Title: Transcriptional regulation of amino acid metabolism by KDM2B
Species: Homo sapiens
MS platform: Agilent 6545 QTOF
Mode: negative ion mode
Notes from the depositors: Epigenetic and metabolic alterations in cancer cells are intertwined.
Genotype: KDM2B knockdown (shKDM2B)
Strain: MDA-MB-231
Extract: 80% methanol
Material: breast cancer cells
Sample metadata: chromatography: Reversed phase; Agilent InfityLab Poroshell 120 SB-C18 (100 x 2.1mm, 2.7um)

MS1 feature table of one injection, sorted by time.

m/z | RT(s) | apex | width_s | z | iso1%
661.5407 | 72 | 1.7e5 | 3 | - | -
531.6128 | 72 | 1.6e5 | 3 | - | -
611.5682 | 72 | 1.6e5 | 4 | - | -
777.4547 | 72 | 1.5e5 | 3 | - | -
647.5309 | 72 | 1.4e5 | 3 | - | -
547.6193 | 72 | 1.4e5 | 3 | - | -
659.5390 | 72 | 1.4e5 | 4 | - | -
436.8519 | 73 | 3.5e5 | 3 | - | -
369.7488 | 73 | 3.3e5 | 5 | - | -
459.8189 | 73 | 2.9e5 | 3 | - | -
451.8667 | 73 | 2.9e5 | 4 | - | -
554.7664 | 73 | 2.4e5 | 3 | - | -
154.0609 | 73 | 2.2e5 | 3 | - | -
173.1035 | 73 | 2.1e5 | 4 | - | -
189.9877 | 73 | 1.9e5 | 4 | - | -
376.8962 | 73 | 1.9e5 | 3 | - | -
297.8831 | 73 | 1.9e5 | 4 | - | -
407.7132 | 73 | 1.8e5 | 5 | - | -
509.8256 | 73 | 1.6e5 | 3 | - | -
355.8421 | 73 | 1.2e5 | 3 | - | -
440.8936 | 73 | 3.7e5 | 3 | - | -
319.9221 | 73 | 3.7e5 | 3 | - | -
343.9007 | 73 | 3.6e5 | 3 | - | -
455.9087 | 73 | 3.5e5 | 3 | - | -
335.9500 | 73 | 3.5e5 | 4 | - | -
183.0348 | 73 | 3.4e5 | 3 | - | -
321.9190 | 73 | 3.3e5 | 3 | - | -
391.9119 | 73 | 3.1e5 | 3 | - | -
127.0499 | 73 | 3.0e5 | 4 | - | -
414.7835 | 73 | 3.0e5 | 5 | - | -
333.9527 | 73 | 3.0e5 | 4 | - | -
183.9620 | 73 | 2.9e5 | 5 | - | -
239.9246 | 73 | 2.9e5 | 4 | - | -
341.9033 | 73 | 2.8e5 | 4 | - | -
176.0084 | 73 | 2.6e5 | 4 | - | -
370.7712 | 73 | 2.6e5 | 8 | - | -
299.8803 | 73 | 2.3e5 | 4 | - | -
382.9349 | 73 | 2.3e5 | 3 | - | -
521.8181 | 73 | 2.1e5 | 3 | - | -
357.8384 | 73 | 2.0e5 | 3 | - | -
449.8707 | 73 | 2.0e5 | 4 | - | -
175.0236 | 73 | 1.9e5 | 3 | - | -
359.8839 | 73 | 1.9e5 | 3 | - | -
378.8938 | 73 | 1.8e5 | 3 | - | -
350.0312 | 73 | 1.5e5 | 3 | - | -
233.9676 | 73 | 1.3e5 | 3 | - | -
409.9865 | 73 | 1.1e5 | 3 | - | -
465.9030 | 74 | 3.6e5 | 3 | - | -
256.8761 | 74 | 3.5e5 | 4 | - | -
337.9947 | 74 | 3.5e5 | 6 | - | -
187.0369 | 74 | 3.4e5 | 4 | - | -
294.0692 | 74 | 3.3e5 | 3 | - | -
450.9092 | 74 | 3.1e5 | 4 | - | -
342.8744 | 74 | 3.0e5 | 5 | - | -
534.7435 | 74 | 2.8e5 | 3 | - | -
463.8595 | 74 | 2.7e5 | 3 | - | -
461.8622 | 74 | 2.6e5 | 3 | - | -
230.8578 | 74 | 2.6e5 | 5 | - | -
628.6769 | 74 | 2.6e5 | 5 | - | -
397.9503 | 74 | 2.5e5 | 4 | - | -
301.9246 | 74 | 2.4e5 | 5 | - | -
316.0126 | 74 | 2.4e5 | 4 | - | -
452.9064 | 74 | 2.2e5 | 3 | - | -
457.9538 | 74 | 2.2e5 | 3 | - | -
435.9716 | 74 | 2.1e5 | 3 | - | -
523.8675 | 74 | 2.1e5 | 6 | - | -
442.9381 | 74 | 2.1e5 | 3 | - | -
373.9708 | 74 | 2.0e5 | 3 | - | -
632.7190 | 74 | 1.7e5 | 4 | - | -
362.9980 | 74 | 1.7e5 | 3 | - | -
439.8808 | 74 | 1.6e5 | 3 | - | -
508.8681 | 74 | 1.6e5 | 3 | - | -
306.9682 | 74 | 1.5e5 | 4 | - | -
214.0480 | 74 | 1.4e5 | 3 | - | -
412.0311 | 74 | 1.1e5 | 4 | - | -
639.7834 | 74 | 8.6e4 | 5 | - | -
343.0908 | 75 | 3.1e5 | 5 | - | -
407.9455 | 75 | 3.1e5 | 3 | - | -
378.0124 | 75 | 3.0e5 | 4 | - | -
325.9606 | 75 | 2.9e5 | 3 | - | -
232.9017 | 75 | 2.9e5 | 3 | - | -
512.9086 | 75 | 2.7e5 | 3 | - | -
395.0960 | 75 | 2.7e5 | 4 | - | -
354.0723 | 75 | 2.6e5 | 3 | - | -
172.8983 | 75 | 2.3e5 | 4 | - | -
207.0438 | 75 | 2.1e5 | 3 | - | -
527.9037 | 75 | 1.8e5 | 3 | - | -
476.7832 | 75 | 1.8e5 | 3 | - | -
501.8815 | 75 | 1.7e5 | 3 | - | -
212.0227 | 75 | 1.3e5 | 7 | - | -
190.9039 | 75 | 1.1e5 | 5 | - | -
643.8232 | 75 | 1.0e5 | 3 | - | -
536.7875 | 75 | 1.0e5 | 3 | - | -
576.0162 | 75 | 8.5e4 | 3 | - | -
372.8636 | 75 | 3.2e5 | 3 | - | -
634.7642 | 75 | 2.9e5 | 3 | - | -
516.8024 | 75 | 2.8e5 | 4 | - | -
516.9502 | 75 | 2.7e5 | 3 | - | -
247.0565 | 75 | 2.6e5 | 3 | - | -
323.0788 | 75 | 2.5e5 | 4 | - | -
574.7603 | 75 | 2.4e5 | 4 | - | -
430.8230 | 75 | 2.3e5 | 3 | - | -
674.7814 | 75 | 2.1e5 | 3 | - | -
652.8007 | 75 | 2.0e5 | 3 | - | -
630.7227 | 75 | 2.0e5 | 3 | - | -
478.8281 | 75 | 1.8e5 | 3 | - | -
152.0011 | 75 | 1.8e5 | 4 | - | -
574.9100 | 75 | 1.7e5 | 3 | - | -
492.8236 | 75 | 1.7e5 | 3 | - | -
603.9000 | 75 | 1.7e5 | 3 | - | -
365.0731 | 75 | 1.6e5 | 4 | - | -
594.7457 | 75 | 1.5e5 | 4 | - | -
428.7784 | 75 | 1.4e5 | 3 | - | -
345.0886 | 75 | 1.4e5 | 3 | - | -
316.9097 | 75 | 1.1e5 | 3 | - | -
258.8732 | 75 | 1.1e5 | 4 | - | -
374.8611 | 75 | 1.1e5 | 4 | - | -
596.7418 | 75 | 1.0e5 | 3 | - | -
109.9999 | 75 | 1.0e5 | 5 | - | -
427.0735 | 75 | 9.6e4 | 3 | - | -
156.0057 | 75 | 8.7e4 | 5 | - | -
300.0489 | 76 | 3.2e5 | 8 | - | -
405.0913 | 76 | 1.5e5 | 4 | - | -
406.0753 | 76 | 1.4e5 | 5 | - | -
257.8108 | 76 | 1.2e5 | 5 | - | -
867.9749 | 76 | 1.1e5 | 8 | - | -
845.9935 | 76 | 1.1e5 | 5 | - | -
523.0771 | 76 | 1.0e5 | 5 | - | -
304.9443 | 76 | 7.9e4 | 5 | - | -
121.9903 | 76 | 7.6e4 | 3 | - | -
541.4298 | 76 | 7.1e4 | 5 | - | -
587.9158 | 76 | 6.0e4 | 3 | - | -
624.6354 | 76 | 5.9e4 | 5 | - | -
347.9978 | 77 | 3.1e5 | 3 | - | -
525.9155 | 77 | 2.1e5 | 3 | - | -
199.0183 | 77 | 1.8e5 | 8 | - | -
135.8935 | 77 | 1.8e5 | 5 | - | -
377.0855 | 77 | 1.7e5 | 7 | - | -
583.8757 | 77 | 1.7e5 | 3 | - | -
467.9569 | 77 | 1.6e5 | 3 | - | -
282.0651 | 77 | 1.2e5 | 5 | - | -
824.0091 | 77 | 1.1e5 | 6 | - | -
503.9350 | 77 | 1.1e5 | 3 | - | -
285.0824 | 77 | 6.8e4 | 4 | - | -
161.8413 | 77 | 4.5e4 | 8 | - | -
233.0777 | 77 | 3.5e5 | 4 | - | -
343.9561 | 77 | 3.4e5 | 3 | - | -
405.9569 | 77 | 3.4e5 | 3 | - | -
463.9150 | 77 | 2.3e5 | 3 | - | -
222.0071 | 77 | 2.3e5 | 3 | - | -
122.9744 | 77 | 1.9e5 | 6 | - | -
461.8728 | 77 | 1.9e5 | 3 | - | -
521.8734 | 77 | 1.8e5 | 3 | - | -
188.0199 | 77 | 1.8e5 | 5 | - | -
465.9131 | 77 | 1.8e5 | 3 | - | -
366.0572 | 77 | 1.8e5 | 5 | - | -
245.9791 | 77 | 1.6e5 | 3 | - | -
307.9796 | 77 | 1.6e5 | 4 | - | -
259.8081 | 77 | 1.3e5 | 5 | - | -
305.9352 | 77 | 1.2e5 | 4 | - | -
428.0580 | 77 | 1.1e5 | 5 | - | -
250.0211 | 77 | 1.0e5 | 3 | - | -
260.0886 | 77 | 8.2e4 | 3 | - | -
462.6931 | 77 | 6.3e4 | 5 | - | -
153.8674 | 78 | 2.6e5 | 4 | - | -
345.9539 | 78 | 2.0e5 | 3 | - | -
281.9558 | 78 | 1.9e5 | 3 | - | -
341.9125 | 78 | 1.7e5 | 3 | - | -
318.0592 | 78 | 1.6e5 | 6 | - | -
459.8743 | 78 | 1.5e5 | 3 | - | -
339.9151 | 78 | 1.4e5 | 3 | - | -
581.8308 | 78 | 1.4e5 | 3 | - | -
704.0513 | 78 | 1.3e5 | 8 | - | -
759.1269 | 78 | 1.1e5 | 4 | - | -
158.8456 | 78 | 9.6e4 | 6 | - | -
510.4294 | 78 | 9.3e4 | 9 | - | -
577.7888 | 78 | 9.1e4 | 3 | - | -
515.7869 | 78 | 8.5e4 | 4 | - | -
330.0504 | 78 | 7.1e4 | 3 | - | -
365.9379 | 78 | 6.9e4 | 3 | - | -
203.7983 | 78 | 4.9e4 | 4 | - | -
157.8618 | 78 | 4.8e4 | 6 | - | -
167.8356 | 78 | 4.1e4 | 3 | - | -
193.8148 | 79 | 3.1e5 | 6 | - | -
155.8643 | 79 | 1.6e5 | 3 | - | -
283.0784 | 79 | 1.4e5 | 4 | - | -
519.8303 | 79 | 1.3e5 | 3 | - | -
344.0754 | 79 | 1.2e5 | 5 | - | -
528.6567 | 79 | 8.7e4 | 6 | - | -
424.0163 | 79 | 5.8e4 | 4 | - | -
371.9774 | 79 | 5.8e4 | 3 | - | -
644.9893 | 79 | 5.7e4 | 8 | - | -
429.7288 | 79 | 5.4e4 | 6 | - | -
806.9762 | 79 | 5.0e4 | 6 | - | -
346.0726 | 79 | 4.1e4 | 3 | - | -
520.6518 | 79 | 4.1e4 | 6 | - | -
149.0443 | 79 | 1.9e5 | 8 | - | -
234.9922 | 79 | 1.8e5 | 4 | - | -
242.9847 | 79 | 1.6e5 | 3 | - | -
502.6336 | 79 | 1.6e5 | 6 | - | -
470.6984 | 79 | 1.2e5 | 4 | - | -
412.7394 | 79 | 1.2e5 | 6 | - | -
539.4093 | 79 | 1.2e5 | 6 | - | -
178.0361 | 79 | 1.1e5 | 3 | - | -
224.9331 | 79 | 9.3e4 | 7 | - | -
294.9486 | 79 | 7.3e4 | 3 | - | -
440.6804 | 79 | 7.1e4 | 6 | - | -
267.9631 | 79 | 6.2e4 | 6 | - | -
246.9157 | 79 | 5.9e4 | 5 | - | -
376.0180 | 79 | 5.8e4 | 5 | - | -
458.9481 | 79 | 5.6e4 | 7 | - | -
460.6481 | 79 | 4.9e4 | 5 | - | -
570.4099 | 79 | 4.5e4 | 4 | - | -
480.9303 | 79 | 4.3e4 | 6 | - | -
274.1047 | 80 | 2.2e5 | 6 | - | -
114.0547 | 80 | 1.2e5 | 11 | - | -
500.6355 | 80 | 1.2e5 | 6 | - | -
562.6361 | 80 | 8.8e4 | 8 | - | -
568.3885 | 80 | 8.4e4 | 6 | - | -
380.0159 | 80 | 7.8e4 | 5 | - | -
558.5950 | 80 | 7.7e4 | 4 | - | -
586.6154 | 80 | 6.6e4 | 5 | - | -
569.3872 | 80 | 6.5e4 | 4 | - | -
236.9890 | 80 | 6.2e4 | 3 | - | -
602.8955 | 80 | 6.0e4 | 5 | - | -
622.5911 | 80 | 5.9e4 | 5 | - | -
644.5742 | 80 | 5.7e4 | 3 | - | -
428.7294 | 80 | 5.5e4 | 3 | - | -
598.3668 | 80 | 4.9e4 | 3 | - | -
564.3467 | 80 | 3.9e4 | 4 | - | -
476.8880 | 80 | 3.7e4 | 3 | - | -
620.5957 | 80 | 3.6e4 | 5 | - | -
805.9752 | 81 | 2.2e5 | 8 | - | -
425.0812 | 81 | 2.0e5 | 6 | 1 | 16
360.9712 | 81 | 2.0e5 | 7 | - | -
444.6740 | 81 | 1.8e5 | 5 | - | -
537.3873 | 81 | 1.2e5 | 5 | - | -
560.5911 | 81 | 1.0e5 | 6 | - | -
522.9542 | 81 | 1.0e5 | 9 | - | -
859.8934 | 81 | 8.2e4 | 6 | - | -
562.5892 | 81 | 7.8e4 | 4 | - | -
208.0279 | 81 | 7.1e4 | 3 | - | -
418.9297 | 81 | 6.9e4 | 6 | - | -
479.4294 | 81 | 6.9e4 | 4 | - | -
566.3671 | 81 | 6.6e4 | 5 | - | -
221.0593 | 81 | 6.5e4 | 3 | - | -
577.3570 | 81 | 6.0e4 | 4 | - | -
498.6387 | 81 | 6.0e4 | 3 | - | -
249.9923 | 81 | 5.6e4 | 5 | - | -
604.0589 | 81 | 5.2e4 | 3 | - | -
226.9487 | 81 | 4.4e4 | 6 | - | -
518.6070 | 81 | 4.0e4 | 4 | - | -
904.2709 | 81 | 3.6e4 | 4 | - | -
205.8390 | 82 | 3.7e5 | 6 | - | -
207.8360 | 82 | 3.5e5 | 7 | - | -
261.0727 | 82 | 2.7e5 | 6 | 1 | 12
89.0230 | 82 | 2.4e5 | 8 | - | -
801.9325 | 82 | 1.8e5 | 6 | 1 | 32
657.0372 | 82 | 1.3e5 | 4 | 2 | 42
482.9353 | 82 | 1.2e5 | 6 | - | -
863.9317 | 82 | 1.1e5 | 8 | - | -
727.0369 | 82 | 1.1e5 | 8 | - | -
209.8332 | 82 | 1.1e5 | 8 | - | -
508.4091 | 82 | 9.3e4 | 5 | - | -
717.0176 | 82 | 8.7e4 | 5 | 1 | 62
567.3662 | 82 | 8.5e4 | 4 | - | -
509.4303 | 82 | 8.4e4 | 8 | - | -
536.3665 | 82 | 8.4e4 | 4 | - | -
807.9705 | 82 | 8.3e4 | 8 | - | -
148.0061 | 82 | 8.2e4 | 4 | - | -
535.3672 | 82 | 8.1e4 | 3 | - | -
865.9295 | 82 | 8.1e4 | 7 | - | -
538.3866 | 82 | 7.9e4 | 5 | - | -
447.0627 | 82 | 7.3e4 | 4 | - | -
338.7855 | 82 | 6.7e4 | 5 | - | -
923.8894 | 82 | 5.6e4 | 5 | - | -
608.3349 | 82 | 5.4e4 | 4 | - | -
584.6192 | 82 | 5.1e4 | 3 | - | -
540.8945 | 82 | 5.1e4 | 4 | - | -
481.4500 | 82 | 4.7e4 | 4 | - | -
688.5384 | 82 | 4.7e4 | 3 | - | -
626.3464 | 82 | 4.3e4 | 4 | - | -
803.9279 | 82 | 2.0e5 | 5 | 1 | 21
405.0335 | 82 | 1.6e5 | 5 | - | -
280.8266 | 82 | 1.2e5 | 3 | - | -
628.5572 | 82 | 1.0e5 | 4 | - | -
407.0313 | 82 | 1.0e5 | 4 | - | -
409.0761 | 82 | 9.8e4 | 6 | - | -
656.0756 | 82 | 8.4e4 | 8 | - | -
861.8872 | 82 | 8.1e4 | 5 | - | -
526.6594 | 82 | 7.8e4 | 6 | - | -
644.0306 | 82 | 7.5e4 | 6 | - | -
715.9938 | 82 | 7.3e4 | 4 | - | -
420.1087 | 82 | 7.1e4 | 3 | - | -
506.3874 | 82 | 6.9e4 | 5 | - | -
539.1397 | 82 | 6.5e4 | 6 | - | -
707.9955 | 82 | 6.4e4 | 9 | - | -
565.3460 | 82 | 5.6e4 | 4 | - | -
714.9952 | 82 | 5.3e4 | 3 | - | -
677.0461 | 82 | 5.0e4 | 4 | - | -
594.3247 | 82 | 4.8e4 | 4 | - | -
464.9892 | 82 | 4.7e4 | 3 | - | -
919.8463 | 82 | 4.3e4 | 5 | - | -
761.9469 | 82 | 4.2e4 | 3 | - | -
418.1126 | 83 | 2.3e5 | 4 | - | -
140.9116 | 83 | 1.4e5 | 8 | - | -
357.1045 | 83 | 1.3e5 | 4 | - | -
201.0529 | 83 | 1.3e5 | 3 | - | -
696.0453 | 83 | 1.0e5 | 8 | - | -
462.9926 | 83 | 6.2e4 | 4 | - | -
742.2192 | 83 | 4.9e4 | 4 | - | -
655.0686 | 83 | 4.4e4 | 8 | - | -
247.0934 | 84 | 3.0e5 | 3 | - | -
538.0315 | 84 | 2.7e5 | 3 | 2 | 37
189.0203 | 84 | 2.3e5 | 3 | - | -
580.1665 | 84 | 2.2e5 | 3 | - | -
578.0145 | 84 | 2.0e5 | 4 | - | -
623.8782 | 84 | 1.9e5 | 5 | - | -
621.8810 | 84 | 1.7e5 | 5 | - | -
227.0259 | 84 | 1.7e5 | 3 | - | -
326.0653 | 84 | 1.3e5 | 3 | - | -
567.0096 | 84 | 1.2e5 | 3 | - | -
162.9770 | 84 | 1.1e5 | 8 | - | -
387.1140 | 84 | 1.0e5 | 3 | - | -
158.0131 | 84 | 1.0e5 | 14 | - | -
582.1619 | 84 | 7.8e4 | 3 | - | -
681.8368 | 84 | 7.4e4 | 5 | - | -
437.9627 | 84 | 6.5e4 | 3 | - | -
590.1949 | 84 | 5.9e4 | 3 | - | -
126.9791 | 84 | 4.9e4 | 4 | - | -
391.9192 | 84 | 3.9e4 | 5 | - | -
897.0161 | 85 | 3.3e5 | 3 | 1 | 33
380.0038 | 85 | 3.2e5 | 3 | - | -
579.0286 | 85 | 3.1e5 | 5 | - | -
477.9839 | 85 | 3.0e5 | 3 | - | -
299.0373 | 85 | 2.1e5 | 3 | - | -
573.9509 | 85 | 1.9e5 | 3 | - | -
243.0273 | 85 | 1.9e5 | 3 | - | -
233.0777 | 85 | 1.8e5 | 3 | - | -
498.9799 | 85 | 1.4e5 | 3 | - | -
386.0163 | 85 | 1.4e5 | 3 | - | -
517.9684 | 85 | 1.4e5 | 4 | 2 | 38
749.0762 | 85 | 1.2e5 | 2 | - | -
290.0886 | 85 | 1.2e5 | 3 | - | -
132.0290 | 85 | 1.1e5 | 4 | - | -
627.9228 | 85 | 9.9e4 | 4 | - | -
336.0508 | 85 | 9.3e4 | 3 | - | -
381.9999 | 85 | 8.9e4 | 3 | - | -
211.0007 | 85 | 8.4e4 | 3 | - | -
205.0347 | 85 | 8.0e4 | 11 | - | -
580.0489 | 85 | 7.4e4 | 3 | - | -
643.9602 | 85 | 7.4e4 | 3 | - | -
616.0244 | 85 | 5.9e4 | 3 | - | -
297.0705 | 85 | 5.9e4 | 6 | - | -
318.0944 | 85 | 5.6e4 | 3 | - | -
88.0025 | 85 | 4.7e4 | 3 | - | -
151.0600 | 85 | 4.6e4 | 4 | - | -
390.0330 | 85 | 4.2e4 | 3 | - | -
481.9775 | 86 | 3.2e5 | 10 | - | -
515.9913 | 86 | 2.9e5 | 4 | - | -
119.0336 | 86 | 2.5e5 | 6 | - | -
955.0003 | 86 | 2.4e5 | 4 | 1 | 28
976.9834 | 86 | 1.8e5 | 3 | 1 | 23
575.9512 | 86 | 1.6e5 | 4 | - | -
891.0308 | 86 | 1.5e5 | 3 | - | -
933.0171 | 86 | 1.4e5 | 3 | - | -
869.0474 | 86 | 1.3e5 | 3 | - | -
458.0124 | 86 | 1.0e5 | 4 | - | -
639.0298 | 86 | 9.1e4 | 3 | - | -
487.9884 | 86 | 8.7e4 | 6 | - | -
685.8792 | 86 | 6.7e4 | 4 | - | -
376.0993 | 86 | 6.6e4 | 3 | - | -
601.0085 | 86 | 5.2e4 | 5 | - | -
229.0822 | 86 | 5.1e4 | 4 | - | -
633.9088 | 86 | 4.9e4 | 3 | - | -
492.9645 | 86 | 4.1e4 | 5 | - | -
225.9941 | 86 | 3.7e4 | 4 | - | -
598.9411 | 86 | 3.7e4 | 6 | - | -
561.9771 | 86 | 2.0e5 | 5 | - | -
403.9992 | 86 | 1.7e5 | 13 | - | -
274.0252 | 86 | 1.7e5 | 3 | - | -
501.9740 | 86 | 1.6e5 | 5 | - | -
595.9587 | 86 | 1.5e5 | 7 | - | -
750.0575 | 86 | 1.3e5 | 3 | - | -
539.9940 | 86 | 1.3e5 | 4 | - | -
267.0357 | 86 | 1.3e5 | 3 | - | -
216.0190 | 86 | 1.0e5 | 3 | - | -
543.9429 | 86 | 9.6e4 | 8 | - | -
510.0057 | 86 | 8.5e4 | 4 | - | -
998.9623 | 86 | 5.8e4 | 3 | - | -
638.0312 | 86 | 5.6e4 | 3 | - | -
800.0288 | 86 | 5.4e4 | 4 | - | -
970.9928 | 86 | 5.0e4 | 3 | - | -
137.0232 | 86 | 4.2e4 | 16 | - | -
508.9959 | 86 | 4.0e4 | 8 | - | -
482.1022 | 86 | 4.0e4 | 3 | - | -
250.9284 | 87 | 3.6e5 | 3 | - | -
463.9995 | 87 | 3.3e5 | 6 | 1 | 9
201.0010 | 87 | 3.1e5 | 4 | - | -
607.9113 | 87 | 3.1e5 | 11 | - | -
